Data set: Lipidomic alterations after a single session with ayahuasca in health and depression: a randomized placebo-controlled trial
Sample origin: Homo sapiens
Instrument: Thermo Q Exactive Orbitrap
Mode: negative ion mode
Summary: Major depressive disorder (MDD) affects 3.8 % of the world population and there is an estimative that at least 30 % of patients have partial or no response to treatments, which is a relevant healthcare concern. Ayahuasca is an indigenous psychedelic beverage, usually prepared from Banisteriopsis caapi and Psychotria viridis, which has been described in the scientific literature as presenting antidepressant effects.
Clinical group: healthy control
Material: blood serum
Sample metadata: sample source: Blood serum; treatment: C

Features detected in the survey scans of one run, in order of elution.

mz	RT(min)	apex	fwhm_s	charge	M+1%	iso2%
264.9460	13.69	4.1e5	19	-	-	-
122.0247	13.69	1.3e5	11	-	-	-
172.1059	13.69	1.2e5	15	-	-	-
247.0135	13.70	2.7e5	8	-	-	-
125.9001	13.72	3.1e5	12	-	-	-
173.0817	13.72	2.9e5	7	-	-	-
141.0122	13.72	2.5e5	13	-	-	-
171.0274	13.72	2.4e5	7	-	-	-
204.9932	13.72	1.5e5	9	-	-	-
162.0196	13.73	2.2e5	28	-	-	-
674.9162	13.73	1.4e5	7	-	-	-
141.0093	13.73	1.3e5	6	-	-	-
408.1506	13.73	1.1e5	6	-	-	-
174.0018	13.74	3.6e5	7	-	-	-
516.9230	13.74	2.0e5	5	-	-	-
140.9727	13.74	1.3e5	12	-	-	-
163.0400	13.74	9.1e4	4	-	-	-
197.0203	13.74	9.0e4	7	-	-	-
434.9198	13.75	3.8e5	6	-	-	-
440.9370	13.75	2.7e5	4	-	-	-
282.9481	13.75	2.6e5	5	-	-	-
292.9050	13.75	1.2e5	6	-	-	-
225.1494	13.75	8.3e4	9	-	-	-
352.9172	13.77	4.5e5	7	-	-	-
178.9630	13.77	4.3e5	7	-	-	-
358.9344	13.77	4.1e5	6	-	-	-
178.9506	13.77	1.6e5	5	-	-	-
188.9717	13.77	1.2e5	7	-	-	-
260.8732	13.77	1.1e5	4	-	-	-
336.8593	13.77	1.1e5	6	-	-	-
117.0193	13.78	3.7e5	7	-	-	-
148.9700	13.78	2.8e5	12	-	-	-
202.9966	13.78	1.7e5	3	-	-	-
213.0155	13.78	1.0e5	6	-	-	-
374.9081	13.78	1.0e5	4	-	-	-
592.9084	13.78	1.0e5	5	-	-	-
113.0244	13.78	9.5e4	8	-	-	-
245.1393	13.78	8.4e4	4	-	-	-
216.9092	13.79	1.2e5	5	-	-	-
260.9537	13.79	8.8e4	5	-	-	-
223.7982	13.80	2.6e5	7	-	-	-
147.9629	13.80	1.6e5	10	-	-	-
214.8328	13.80	1.2e5	13	-	-	-
212.8345	13.80	1.2e5	7	-	-	-
167.9354	13.81	8.0e4	6	-	-	-
375.2022	13.84	1.1e5	8	-	-	-
364.9290	13.85	7.9e4	7	-	-	-
243.0874	13.88	7.9e4	5	-	-	-
308.9928	13.89	1.1e5	10	-	-	-
251.9812	13.92	9.9e4	4	-	-	-
280.2362	13.93	8.7e4	10	-	-	-
